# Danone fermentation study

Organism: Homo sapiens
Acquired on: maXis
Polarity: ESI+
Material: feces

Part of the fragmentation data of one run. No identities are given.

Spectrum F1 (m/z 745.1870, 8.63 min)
81.0302:5%
87.0412:8%
99.0792:7%
101.0964:6%
117.0890:6%
157.1283:6%
175.1347:8%
247.8276:7%
273.1876:8%
305.8713:14%
325.2312:5%
438.7873:6%
447.2957:8%
467.3113:8%
496.3293:12%
579.4462:11%
580.4438:5%
621.4109:6%
679.4577:9%
737.4981:9%
741.5109:6%
742.4901:10%
742.5405:6%
743.0074:12%
743.1938:7%
743.4418:5%
743.5328:24%
745.1786:100%

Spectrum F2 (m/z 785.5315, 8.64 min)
87.0439:8%
115.0746:13%
117.0905:15%
157.1186:8%
175.1326:7%
186.1233:6%
233.1725:9%
244.1669:13%
302.2066:7%
331.2292:9%
337.1049:8%
387.2389:7%
389.2508:10%
445.2801:6%
447.2904:13%
505.3361:11%
563.3619:7%
564.3762:8%
621.4166:15%
679.4584:11%
737.5027:9%
775.5443:8%
781.5794:10%
782.0891:7%
783.0598:13%
783.5602:15%
783.5928:15%
785.5339:100%

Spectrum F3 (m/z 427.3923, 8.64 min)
83.0816:15%
109.1029:26%
117.0702:14%
121.1005:17%
123.1078:11%
126.0974:11%
127.1091:25%
135.1176:19%
147.1157:15%
149.1297:25%
153.1267:18%
161.0598:11%
161.1352:15%
177.1628:15%
181.1618:11%
188.9987:15%
191.1872:14%
227.1784:14%
233.2238:13%
243.2085:13%
341.3237:12%
409.3447:18%
411.3652:18%
412.3701:12%
424.3654:11%
425.3688:25%
425.4867:21%
427.3899:100%

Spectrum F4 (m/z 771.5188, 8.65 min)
87.0450:6%
99.0789:7%
101.0974:17%
115.0734:12%
117.0912:27%
157.1200:18%
175.1307:15%
185.1166:7%
186.1235:17%
215.1427:12%
229.1446:6%
244.1670:17%
272.1769:10%
273.1879:16%
331.2324:7%
337.1064:8%
349.2542:7%
360.2532:7%
445.2817:9%
447.2900:11%
505.3383:11%
563.3817:8%
621.4296:7%
679.4669:9%
737.5074:7%
769.0364:16%
769.5399:19%
771.5201:100%

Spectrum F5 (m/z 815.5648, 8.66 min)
99.0779:5%
115.0736:5%
117.0905:12%
175.1336:6%
186.1277:8%
206.1378:5%
233.1755:7%
247.8333:6%
291.2206:5%
304.2217:5%
313.1972:5%
409.2709:7%
447.2894:5%
496.3354:6%
505.3387:6%
526.3542:5%
554.8695:8%
563.3745:7%
612.4075:7%
621.4232:5%
737.4908:6%
795.5434:8%
796.5472:6%
811.4790:9%
812.0574:5%
813.0720:11%
813.5663:21%
815.5605:100%

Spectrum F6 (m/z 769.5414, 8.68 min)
87.0452:60%
101.0953:20%
117.0902:58%
118.0860:24%
157.1189:24%
175.1324:43%
185.1169:19%
202.0813:23%
233.1701:36%
258.1650:25%
260.2375:19%
351.2178:20%
447.2977:25%
453.3475:20%
475.3065:21%
563.3738:27%
599.4846:28%
603.3942:20%
722.0020:19%
748.5196:77%
749.0179:80%
749.4910:21%
750.6080:20%
765.4990:28%
766.5225:49%
767.5387:46%
768.0258:23%
769.5338:100%

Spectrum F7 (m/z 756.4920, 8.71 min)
81.0291:4%
87.0441:32%
115.0770:2%
117.0920:5%
145.0845:2%
200.1231:10%
203.1264:7%
229.1442:2%
258.1704:3%
287.1887:8%
330.1935:2%
337.1010:12%
338.1173:4%
341.1940:4%
359.2398:2%
445.2359:4%
501.2855:3%
515.3239:2%
704.4781:2%
733.4910:2%
733.9984:3%
734.5036:4%
752.3980:3%
753.4526:3%
753.5723:3%
754.0111:52%
754.5203:30%
756.4936:100%

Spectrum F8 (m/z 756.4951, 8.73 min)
87.0438:14%
88.0470:2%
131.0873:2%
145.0876:3%
200.1195:7%
203.1236:3%
229.1430:3%
258.1680:2%
287.1835:2%
337.1037:9%
338.1086:2%
340.2430:2%
399.2365:2%
417.2430:3%
445.2284:2%
457.2699:2%
619.3957:2%
643.4716:2%
689.4351:2%
733.4986:7%
733.9962:2%
752.5234:3%
753.4816:3%
753.5771:3%
754.0186:25%
754.5191:29%
754.6027:2%
756.4922:100%

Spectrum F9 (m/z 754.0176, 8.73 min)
81.0292:9%
87.0420:57%
117.0926:12%
145.0860:6%
175.1288:5%
200.1232:6%
229.1429:10%
258.1598:11%
262.2501:6%
287.1862:8%
313.1954:6%
319.2018:9%
337.1044:25%
345.2327:5%
354.2445:5%
371.2487:6%
415.2865:5%
417.2467:9%
445.2376:6%
533.3185:8%
675.9599:6%
733.4895:18%
733.9904:7%
735.0050:6%
750.5166:11%
751.5428:30%
752.0416:13%
754.0151:100%

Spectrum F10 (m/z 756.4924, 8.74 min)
81.0309:6%
87.0443:24%
109.0988:3%
145.0883:3%
200.1207:4%
203.1275:6%
229.1412:2%
258.1624:4%
287.1791:2%
324.8927:2%
337.1080:6%
338.1066:2%
341.1922:3%
365.1293:2%
401.2993:2%
419.2392:2%
429.2823:2%
445.2877:2%
591.3718:2%
719.5052:2%
733.4982:5%
733.9924:3%
753.0707:2%
753.5666:2%
754.0145:33%
754.4512:3%
754.5164:21%
756.4923:100%

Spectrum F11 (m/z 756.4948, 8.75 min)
87.0439:18%
183.0619:2%
203.1275:4%
229.1385:3%
258.1631:4%
287.1824:2%
337.1035:6%
338.1090:5%
371.2274:2%
417.2456:3%
509.3228:2%
515.3198:2%
603.4058:2%
681.9313:2%
704.9711:2%
710.4789:3%
717.4943:2%
719.5106:2%
733.4959:7%
733.9998:4%
734.5001:2%
752.5552:3%
753.4657:2%
753.5563:3%
753.6038:2%
754.0165:29%
754.5181:35%
756.4927:100%

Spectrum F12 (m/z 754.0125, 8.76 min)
87.0433:82%
101.0975:6%
117.0910:10%
186.1217:8%
203.1274:25%
215.1436:7%
229.1404:15%
233.1703:13%
258.1565:8%
261.1514:6%
313.1982:7%
337.1039:25%
338.1217:8%
365.1309:11%
389.2496:8%
393.2390:10%
475.2723:7%
519.3987:8%
710.4706:6%
720.5093:8%
732.5642:8%
733.4985:10%
733.9885:12%
734.4921:13%
750.5450:8%
751.5581:40%
752.0435:27%
754.0115:100%

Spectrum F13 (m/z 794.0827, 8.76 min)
87.0420:12%
99.0816:18%
101.0938:15%
108.0858:27%
115.0745:18%
117.0918:100%
137.1064:25%
157.1211:26%
159.1367:9%
166.1271:9%
175.1325:96%
176.1374:7%
195.1439:16%
204.1526:41%
233.1738:58%
262.1980:28%
289.2009:10%
291.2193:26%
320.2370:16%
337.0986:9%
349.2636:17%
465.3440:10%
483.3456:14%
657.4612:8%
747.4891:8%
790.5181:11%
791.5656:8%
792.5336:11%

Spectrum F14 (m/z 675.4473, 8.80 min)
81.0302:5%
99.0820:10%
101.1006:5%
117.0881:5%
147.1175:5%
157.1216:13%
177.1203:5%
233.1564:5%
293.7089:5%
299.2601:33%
300.2581:9%
337.1027:31%
339.2645:8%
357.2777:74%
358.2791:19%
359.2825:8%
365.1371:95%
366.1424:16%
417.2276:5%
487.3173:5%
631.4041:5%
652.4423:5%
656.5322:5%
672.4625:6%
672.5254:7%
672.9713:24%
673.4732:40%
675.4484:100%

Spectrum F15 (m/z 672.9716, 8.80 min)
99.0804:14%
101.0968:17%
113.1351:14%
163.0759:16%
175.1442:16%
195.1362:14%
221.1571:19%
264.1763:17%
283.2582:21%
297.2473:31%
299.2556:82%
300.2624:21%
333.2087:14%
353.2313:16%
357.2821:100%
358.2857:31%
365.1374:36%
375.3073:17%
652.4510:16%
669.4270:45%
669.4709:35%
669.9282:55%
670.4565:44%
670.4958:37%
670.5396:16%
670.9495:30%
671.0002:23%
672.9725:37%

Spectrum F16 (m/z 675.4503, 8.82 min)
81.0310:4%
87.0446:7%
101.0968:5%
117.0893:11%
132.1022:4%
157.1223:6%
158.1246:5%
165.0939:5%
233.1828:6%
235.1591:9%
255.2136:4%
299.2643:7%
337.1017:37%
338.1025:6%
355.2627:7%
357.2784:20%
365.1348:100%
366.1339:4%
631.4058:6%
672.4561:10%
672.5186:9%
672.9779:5%
673.4729:35%
675.4472:65%

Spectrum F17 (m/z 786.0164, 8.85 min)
81.0309:6%
87.0428:42%
88.0457:4%
99.0822:6%
117.0900:11%
200.1257:6%
203.1281:5%
229.1404:3%
243.1582:4%
316.2059:6%
341.1926:5%
417.2263:4%
445.2341:3%
457.2780:5%
475.2816:3%
614.4592:3%
698.4638:3%
733.9814:4%
762.5076:6%
765.5078:5%
782.5618:7%
783.0448:25%
783.2116:3%
783.5421:40%
784.0419:19%
784.3632:4%
784.4752:4%
786.0172:100%

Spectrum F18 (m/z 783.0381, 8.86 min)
81.0278:7%
87.0431:46%
88.0476:8%
99.0820:7%
115.0751:14%
117.0881:12%
145.0876:5%
175.1331:5%
200.1194:6%
203.1257:9%
287.6885:6%
319.2164:6%
337.1116:9%
364.9874:5%
365.1377:6%
439.3318:5%
677.4434:5%
733.4988:7%
762.5105:9%
778.8685:5%
779.0422:8%
779.4755:5%
779.5289:13%
779.5950:5%
780.5693:20%
780.6548:5%
781.0654:15%
783.0341:100%

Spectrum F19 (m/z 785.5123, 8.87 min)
87.0435:17%
88.0458:2%
109.1000:2%
117.0902:3%
145.0872:5%
157.1234:2%
175.1323:2%
200.1219:3%
203.1270:3%
229.1425:3%
258.1662:4%
287.6922:2%
319.2086:2%
342.2050:2%
365.1277:2%
417.2502:4%
429.2876:2%
464.2867:2%
475.2816:2%
533.3309:2%
762.4964:3%
763.0165:4%
763.5157:3%
782.5919:2%
783.0372:33%
783.4317:2%
783.5413:33%
785.5144:100%

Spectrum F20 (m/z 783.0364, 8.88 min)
81.0307:6%
87.0450:51%
88.0475:7%
99.0832:5%
145.0865:6%
175.1352:11%
203.1269:11%
233.1691:6%
258.1628:10%
287.1801:5%
321.2405:5%
405.8029:4%
417.2502:6%
503.3164:6%
707.4662:6%
733.4949:6%
733.9951:8%
761.4435:4%
762.5127:19%
763.0035:7%
763.5240:8%
779.4587:8%
779.5714:6%
780.3958:7%
780.4559:6%
780.5669:15%
781.0676:9%
783.0397:100%

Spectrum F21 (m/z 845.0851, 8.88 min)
81.0314:2%
117.0902:5%
175.1319:6%
186.1251:1%
233.1731:1%
273.1892:2%
313.1945:2%
387.2331:2%
389.2482:3%
445.2776:1%
505.3600:2%
563.3895:2%
564.3706:1%
621.4207:1%
679.4639:2%
737.4940:2%
834.6116:1%
835.1003:2%
841.2568:3%
841.5633:2%
841.6307:2%
841.9005:2%
842.0134:2%
842.1073:14%
842.5103:2%
842.6077:18%
843.1122:14%
845.0867:100%

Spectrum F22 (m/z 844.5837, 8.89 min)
87.0452:1%
101.0983:2%
117.0897:3%
121.0650:1%
175.1319:2%
215.1447:2%
233.1754:1%
244.1653:3%
302.2066:2%
313.2000:2%
365.1346:2%
389.2574:1%
505.3376:2%
563.3868:2%
621.4305:2%
679.4634:3%
737.5027:1%
795.5353:1%
833.5989:1%
841.0922:2%
841.2397:2%
841.5753:6%
841.9032:2%
842.0495:2%
842.1074:14%
842.5086:2%
842.6101:21%
844.5834:100%

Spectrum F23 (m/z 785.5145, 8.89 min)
81.0312:2%
87.0439:17%
99.0801:1%
117.0908:1%
175.1356:1%
200.1242:2%
203.1296:4%
229.1437:2%
258.1587:2%
287.1819:2%
313.1937:1%
314.1578:1%
417.2497:3%
445.2342:2%
538.3419:1%
710.4797:2%
733.4841:2%
733.9883:2%
762.5121:4%
763.0098:4%
763.5278:2%
781.5650:2%
782.0722:1%
782.5396:2%
782.9725:2%
783.0374:22%
783.5383:26%
785.5163:100%

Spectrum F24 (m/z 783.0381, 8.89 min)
87.0443:52%
101.0720:6%
117.0898:6%
203.1251:15%
261.1616:6%
285.2155:5%
287.1892:8%
316.2065:12%
341.1926:6%
365.1373:6%
371.2671:6%
457.2876:6%
647.4139:7%
649.4227:9%
720.5375:7%
733.4738:7%
733.9907:6%
761.4416:7%
762.5135:29%
763.0097:16%
763.5127:11%
779.5061:12%
779.5773:11%
780.4977:12%
780.5601:20%
780.9784:5%
781.0331:12%
783.0365:100%

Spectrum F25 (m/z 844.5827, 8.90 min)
117.0907:3%
175.1319:4%
215.1492:1%
233.1747:4%
244.1644:2%
273.1944:1%
302.2012:1%
371.2421:1%
389.2524:2%
447.2894:2%
505.3343:2%
563.3840:1%
621.4173:2%
679.4619:2%
737.4994:2%
738.5067:1%
795.5352:1%
833.5814:1%
834.0867:1%
834.6066:1%
841.1047:1%
841.5765:3%
841.6348:1%
842.1047:15%
842.2585:1%
842.4760:1%
842.6100:19%
844.5833:100%

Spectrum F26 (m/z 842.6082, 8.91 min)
81.0296:9%
101.0980:8%
117.0905:29%
157.1249:7%
175.1300:11%
233.1754:14%
244.1646:10%
273.1868:9%
302.2095:11%
331.2118:8%
389.2656:10%
429.2827:7%
447.2922:26%
505.3373:12%
563.3801:15%
564.3758:7%
621.4225:11%
622.4116:8%
679.4577:19%
737.5009:9%
795.5539:8%
796.5520:7%
833.5919:14%
839.5740:10%
839.6229:18%
840.1111:10%
840.6105:13%
842.6064:100%

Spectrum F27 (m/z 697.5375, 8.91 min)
158.0820:4%
159.1170:5%
175.1501:5%
201.1634:8%
215.1781:7%
321.2523:6%
339.2680:10%
414.2993:100%
415.3027:30%
416.3105:7%
695.5441:7%
697.5413:57%

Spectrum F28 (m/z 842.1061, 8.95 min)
99.0817:12%
115.0746:7%
117.0917:29%
175.1330:16%
186.1239:13%
233.1778:8%
244.1635:10%
273.1834:5%
302.2083:7%
389.2501:20%
447.2954:15%
503.3143:7%
505.3330:15%
506.3396:10%
563.3804:19%
621.4169:22%
622.4278:8%
679.4658:19%
737.4979:22%
738.5060:9%
795.5461:13%
833.5925:6%
834.0959:7%
834.5960:6%
839.5845:12%
839.6227:14%
840.1335:17%
842.1055:100%

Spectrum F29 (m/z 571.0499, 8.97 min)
81.0300:5%
115.0750:7%
117.0895:4%
135.0790:4%
135.1194:4%
157.1057:13%
172.1385:4%
186.1273:10%
215.1480:6%
282.2660:4%
283.2818:9%
284.2816:4%
311.3153:9%
312.3201:7%
319.1845:4%
331.2462:4%
337.1046:4%
389.2475:5%
447.2942:8%
496.3344:4%
505.3368:6%
525.8494:4%
567.5865:7%
568.3934:5%
568.4543:4%
569.3094:4%
569.4208:7%
571.0536:100%

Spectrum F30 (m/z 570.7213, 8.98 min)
81.0327:5%
83.0884:3%
99.0780:4%
115.0751:4%
117.0876:3%
174.1612:3%
186.1238:3%
247.8308:5%
281.2940:4%
282.2761:11%
283.2795:9%
284.2878:14%
310.3168:8%
311.3141:18%
312.3182:13%
319.1993:3%
324.8839:3%
327.3380:3%
343.2263:3%
351.2428:4%
380.2498:3%
389.2428:4%
409.2693:6%
505.3426:3%
563.3838:9%
567.5716:18%
570.7201:100%

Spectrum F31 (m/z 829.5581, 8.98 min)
87.0441:25%
99.0796:29%
101.0971:40%
115.0747:22%
117.0900:68%
157.1210:37%
175.1326:42%
186.1259:45%
215.1464:43%
233.1732:44%
244.1657:45%
270.7110:18%
273.1876:62%
302.2051:34%
313.1978:19%
360.2485:21%
389.2525:41%
447.2943:39%
505.3326:33%
563.3785:39%
619.4113:18%
621.4185:48%
679.4631:36%
737.5002:25%
795.5476:25%
827.0917:23%
827.5797:32%
829.5643:100%

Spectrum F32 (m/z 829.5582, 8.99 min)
81.0307:23%
87.0438:23%
99.0810:21%
101.0955:22%
115.0747:22%
117.0916:59%
157.1215:26%
175.1349:41%
186.1266:21%
215.1478:21%
233.1717:24%
244.1660:19%
273.1877:23%
291.2149:17%
313.1964:17%
331.2302:19%
389.2524:29%
447.2929:25%
505.3320:26%
563.3773:31%
621.4210:35%
677.4474:18%
679.4620:22%
737.5041:24%
795.5535:20%
827.0823:16%
827.5808:20%
829.5613:100%

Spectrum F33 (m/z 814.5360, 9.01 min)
81.0320:5%
87.0435:24%
115.0765:5%
117.0900:6%
157.1182:3%
175.1302:6%
200.1072:3%
203.1278:5%
229.1429:3%
267.1734:3%
287.6913:3%
343.2469:3%
365.1327:4%
371.2447:3%
447.2999:3%
467.3116:5%
679.4741:3%
769.5260:3%
791.5338:7%
792.0346:4%
792.5208:3%
795.5433:4%
810.5916:4%
811.5745:4%
811.6259:4%
812.0623:43%
812.5583:40%
814.5375:100%

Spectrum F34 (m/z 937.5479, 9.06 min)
147.1182:3%
159.1177:3%
165.0888:2%
167.1158:2%
251.1292:3%
278.8570:4%
395.0287:3%
494.9780:2%
599.4417:2%
622.2342:2%
651.2668:3%
705.3173:3%
724.3696:3%
751.3433:3%
753.4249:3%
779.4240:3%
806.4084:3%
807.4177:5%
809.4221:2%
842.5135:4%
881.4832:4%
882.4871:3%
933.7291:3%
934.4495:2%
935.5355:26%
935.7217:3%
935.7907:3%
937.5511:100%

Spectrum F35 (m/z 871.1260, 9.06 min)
99.0823:12%
109.0995:12%
115.0729:18%
117.0905:61%
175.1312:48%
249.1526:14%
358.7748:12%
371.2518:16%
459.2179:18%
533.2525:49%
534.2511:15%
587.5378:18%
592.2705:21%
593.2772:70%
594.2858:13%
595.2879:12%
613.4018:14%
679.4578:25%
735.4696:12%
737.4852:12%
786.0197:14%
787.0361:13%
795.5413:24%
867.0666:12%
868.6426:24%
869.1307:22%
869.6182:21%
871.1161:100%

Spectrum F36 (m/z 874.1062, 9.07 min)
87.0410:2%
99.0811:2%
115.0752:2%
117.0901:4%
159.1394:2%
175.1343:4%
215.1430:2%
233.1748:2%
244.1632:2%
331.2303:2%
360.2485:2%
429.2774:2%
533.2510:3%
563.3705:2%
592.2633:2%
593.2761:8%
594.2776:4%
621.4177:3%
679.4603:2%
737.5123:2%
870.1167:2%
870.6075:3%
871.1295:23%
871.6279:26%
872.1315:10%
872.2681:2%
872.5898:18%
874.1057:100%

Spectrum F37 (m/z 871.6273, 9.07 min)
115.0756:37%
117.0902:43%
175.1336:37%
186.1254:26%
233.1734:41%
244.1637:51%
273.1821:31%
365.1416:22%
447.2937:27%
505.2325:34%
533.2529:65%
592.2629:28%
593.2745:100%
621.4230:23%
622.4163:23%
679.4630:36%
737.4983:59%
795.5485:27%
862.6115:32%
863.1291:23%
867.6201:30%
868.6198:36%
868.6560:50%
868.7261:26%
869.5537:28%
869.6094:28%
869.6542:45%
870.1063:36%

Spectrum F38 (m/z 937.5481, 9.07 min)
139.1108:3%
152.0831:3%
157.1206:3%
221.1422:2%
251.1250:5%
256.8506:3%
289.1434:3%
355.2639:4%
365.1958:3%
367.0319:2%
386.1296:2%
423.2520:3%
677.2697:3%
678.2843:3%
706.3618:3%
751.3546:5%
752.3412:4%
807.4254:5%
809.4106:5%
873.6514:2%
881.4926:6%
933.6401:3%
933.6777:3%
934.1413:2%
934.6627:4%
935.5327:11%
935.6806:3%
937.5519:100%

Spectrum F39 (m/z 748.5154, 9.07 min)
87.0436:16%
99.0798:13%
101.0977:7%
108.0856:9%
157.1215:7%
166.1291:4%
175.1312:11%
186.1226:8%
206.1360:7%
229.1408:5%
233.1757:4%
258.1636:5%
273.1939:7%
331.2345:5%
371.2414:4%
407.3152:4%
414.3037:6%
485.8409:4%
580.4460:5%
702.5925:4%
744.8491:21%
745.1793:20%
745.4386:4%
745.5168:17%
745.8405:8%
746.0367:19%
746.5351:25%
748.5123:100%

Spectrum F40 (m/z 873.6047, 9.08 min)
81.0289:1%
99.0814:1%
101.0953:2%
117.0901:5%
175.1320:2%
186.1239:1%
233.1729:2%
244.1655:1%
273.1853:2%
302.2101:2%
533.2557:5%
534.2506:1%
563.3787:2%
592.2710:1%
593.2789:4%
594.2795:1%
621.4206:1%
679.4563:2%
737.5147:1%
822.5725:1%
853.5926:1%
854.5895:1%
862.6126:2%
870.1116:1%
870.6193:3%
871.1263:19%
871.6230:19%
873.6043:100%

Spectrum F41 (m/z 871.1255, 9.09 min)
117.0904:47%
157.1045:15%
175.1313:53%
186.1247:23%
215.1456:19%
233.1760:21%
244.1670:13%
273.1813:18%
291.2178:13%
302.2077:12%
447.2905:15%
505.3319:21%
533.2543:25%
563.3768:23%
592.2773:17%
593.2736:43%
594.2822:20%
621.4261:29%
622.4184:19%
679.4597:18%
737.5075:17%
787.5424:14%
853.5734:19%
863.6209:11%
867.5444:12%
869.1577:25%
869.5401:12%
871.1227:100%

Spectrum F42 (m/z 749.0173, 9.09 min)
87.0432:10%
99.0796:8%
108.0864:9%
115.0786:9%
117.0900:27%
137.1065:6%
157.1200:9%
166.1286:6%
175.1328:11%
186.1239:8%
195.1530:7%
215.1459:7%
229.1394:6%
233.1740:6%
293.6997:7%
414.3035:6%
489.3264:6%
745.1771:21%
745.4771:6%
745.5182:17%
745.5786:7%
745.5992:9%
745.8458:22%
746.0284:18%
746.5439:23%
747.0378:11%
747.5062:23%
749.0172:100%

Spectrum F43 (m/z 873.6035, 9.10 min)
99.0805:1%
115.0742:2%
117.0908:2%
175.1317:2%
215.1460:2%
233.1755:3%
244.1665:1%
273.1827:2%
313.1957:1%
331.2245:1%
389.2566:1%
447.2906:2%
505.3353:2%
533.2501:3%
563.3735:2%
593.2745:3%
621.4208:1%
679.4479:1%
680.4803:1%
737.4947:1%
795.5462:1%
863.1241:1%
869.6558:1%
870.1185:2%
870.6262:2%
871.1249:20%
871.6268:24%
873.6035:100%

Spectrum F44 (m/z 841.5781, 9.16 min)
87.0440:86%
99.0821:9%
101.0951:8%
145.0880:14%
175.1299:14%
186.1269:14%
203.1286:18%
233.1726:10%
258.1652:8%
287.1899:14%
319.2143:8%
359.2116:8%
443.3503:9%
545.3730:10%
707.4406:9%
764.5509:8%
791.5222:9%
792.0338:9%
820.5622:18%
821.0552:26%
837.5564:11%
838.6028:27%
839.1027:13%
839.2491:16%
839.4215:8%
839.5714:33%
839.9120:23%
841.5747:100%

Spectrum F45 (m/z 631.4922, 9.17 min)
101.0704:4%
115.9435:4%
117.0872:6%
118.0961:7%
127.0699:4%
135.1239:6%
175.1309:7%
210.1443:5%
223.1586:4%
233.1752:5%
255.2289:4%
258.1516:5%
295.2296:10%
296.2289:8%
299.3150:5%
317.1682:6%
333.2829:4%
337.1031:6%
337.2689:9%
339.2714:5%
371.2380:7%
575.3333:6%
628.4232:5%
628.4982:8%
629.3860:9%
629.4705:14%
629.5603:5%
631.4926:100%

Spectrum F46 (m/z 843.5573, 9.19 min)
87.0434:16%
99.0791:3%
117.0897:4%
145.0869:2%
157.1231:2%
200.1220:4%
203.1247:2%
229.1440:2%
235.1608:2%
255.1561:2%
258.1643:3%
287.1852:2%
316.2097:2%
345.2251:3%
417.2458:3%
820.5504:6%
821.0571:5%
821.5550:4%
839.5822:3%
839.6267:2%
840.2546:2%
840.5881:4%
840.9174:4%
841.0753:27%
841.2671:2%
841.5822:44%
841.9203:5%
843.5557:100%

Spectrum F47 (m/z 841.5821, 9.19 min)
87.0433:42%
99.0797:10%
101.0978:6%
117.0889:8%
145.0845:6%
175.1336:6%
200.1163:8%
203.1284:11%
229.1474:7%
233.1748:6%
261.1684:9%
417.2464:6%
533.3218:7%
589.3647:5%
591.3732:11%
791.5417:5%
792.0187:5%
797.5633:7%
820.4921:5%
820.5483:21%
821.0511:25%
821.5538:8%
822.0571:10%
838.5966:13%
839.1013:8%
839.2433:7%
839.5981:17%
841.5842:100%

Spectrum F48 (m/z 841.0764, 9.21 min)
87.0437:37%
99.0821:8%
117.0923:12%
145.0885:8%
200.1219:10%
203.1276:13%
261.1694:7%
291.2177:6%
337.1117:5%
365.1410:9%
475.2894:11%
527.4059:7%
649.4153:6%
677.5131:8%
791.5146:6%
792.0239:6%
797.5732:6%
820.5546:40%
821.0647:26%
821.5522:17%
822.0589:8%
838.5087:6%
838.5959:18%
839.1166:15%
839.2380:8%
839.4387:7%
839.4798:6%
841.0817:100%

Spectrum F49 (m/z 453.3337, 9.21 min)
87.0449:3%
95.0884:2%
105.0704:2%
111.0774:4%
116.0724:2%
155.1086:4%
157.1232:2%
166.1269:2%
187.0367:45%
188.0417:5%
194.0870:3%
205.0518:4%
239.1514:2%
256.1651:2%
367.3058:2%
369.2973:2%
379.3273:3%
399.2165:3%
451.2923:2%
453.3345:100%

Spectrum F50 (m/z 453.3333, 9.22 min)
87.0418:4%
185.1138:5%
187.0365:71%
187.1077:3%
188.0373:3%
205.0389:4%
206.0588:5%
239.1481:5%
261.0626:3%
267.0890:3%
287.2410:3%
321.0681:3%
327.3415:4%
373.1286:4%
436.4244:8%
451.2299:5%
453.3329:100%

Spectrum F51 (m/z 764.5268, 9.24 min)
99.0797:11%
101.0701:12%
115.0761:5%
117.0864:5%
157.1230:9%
186.1235:4%
233.1672:7%
244.1745:4%
264.1821:4%
305.8691:5%
325.2208:4%
337.1021:7%
363.9107:5%
409.2687:5%
505.3339:5%
545.3660:5%
563.3675:4%
679.4556:6%
737.5018:6%
738.4996:4%
761.2344:4%
761.8480:6%
762.4433:4%
762.5190:33%
762.6415:4%
762.8716:22%
763.0132:27%
764.5248:100%
